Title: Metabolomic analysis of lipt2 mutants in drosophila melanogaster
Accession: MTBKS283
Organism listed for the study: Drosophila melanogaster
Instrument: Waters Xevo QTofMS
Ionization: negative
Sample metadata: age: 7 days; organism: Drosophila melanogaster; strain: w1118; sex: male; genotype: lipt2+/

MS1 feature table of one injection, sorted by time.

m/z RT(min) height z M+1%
218.010 18.12 7.1e0 - -
192.965 18.15 4.1e0 - -
89.023 18.16 6.1e0 - -
158.994 18.19 4.1e0 - -
240.976 18.21 1.5e1 - -
60.015 18.21 5.4e0 - -
299.009 18.24 5.1e0 - -
218.004 18.25 7.1e0 - -
240.969 18.28 1.2e1 - -
60.020 18.36 5.1e0 - -
102.959 18.36 4.1e0 - -
61.016 18.37 3.0e0 - -
142.017 18.39 9.4e0 - -
142.021 18.45 6.7e0 - -
142.978 18.46 1.1e1 - -
218.008 18.47 6.1e0 - -
60.015 18.53 4.1e0 - -
142.017 18.54 9.4e0 - -
114.057 18.59 2.0e0 - -
242.967 18.66 1.0e1 - -
187.015 18.66 2.0e0 - -
116.972 18.73 3.0e0 - -
60.019 18.74 4.1e0 - -
72.943 18.75 3.0e0 - -
114.050 18.78 3.0e0 - -
114.050 18.84 3.0e0 - -
242.971 18.85 1.2e1 - -
128.958 18.87 6.1e0 - -
242.962 18.94 8.1e0 - -
116.925 18.95 2.0e0 - -
89.023 19.02 4.1e0 - -
60.018 19.06 5.0e0 - -
142.977 19.07 1.5e1 - -
142.019 19.19 9.1e0 - -
128.961 19.19 7.1e0 - -
201.020 19.21 4.1e0 - -
170.830 19.21 3.0e0 - -
299.006 19.27 5.1e0 - -
114.057 19.30 4.1e0 - -
223.019 19.37 5.1e0 - -
102.954 19.40 5.1e0 - -
179.065 19.42 3.0e0 - -
89.022 19.43 5.9e0 - -
142.975 19.44 1.2e1 - -
60.016 19.44 7.1e0 - -
158.994 19.44 6.6e0 - -
284.983 19.51 6.1e0 - -
203.987 19.54 2.0e0 - -
102.961 19.59 3.0e0 - -
188.973 19.61 9.1e0 - -
60.019 19.64 6.1e0 - -
116.969 19.71 3.0e0 - -
240.972 19.72 1.2e1 - -
218.004 19.73 7.1e0 - -
121.027 19.76 2.0e0 - -
188.980 19.83 8.1e0 - -
128.958 19.86 6.1e0 - -
184.967 19.90 2.0e0 - -
284.982 19.91 2.0e0 - -
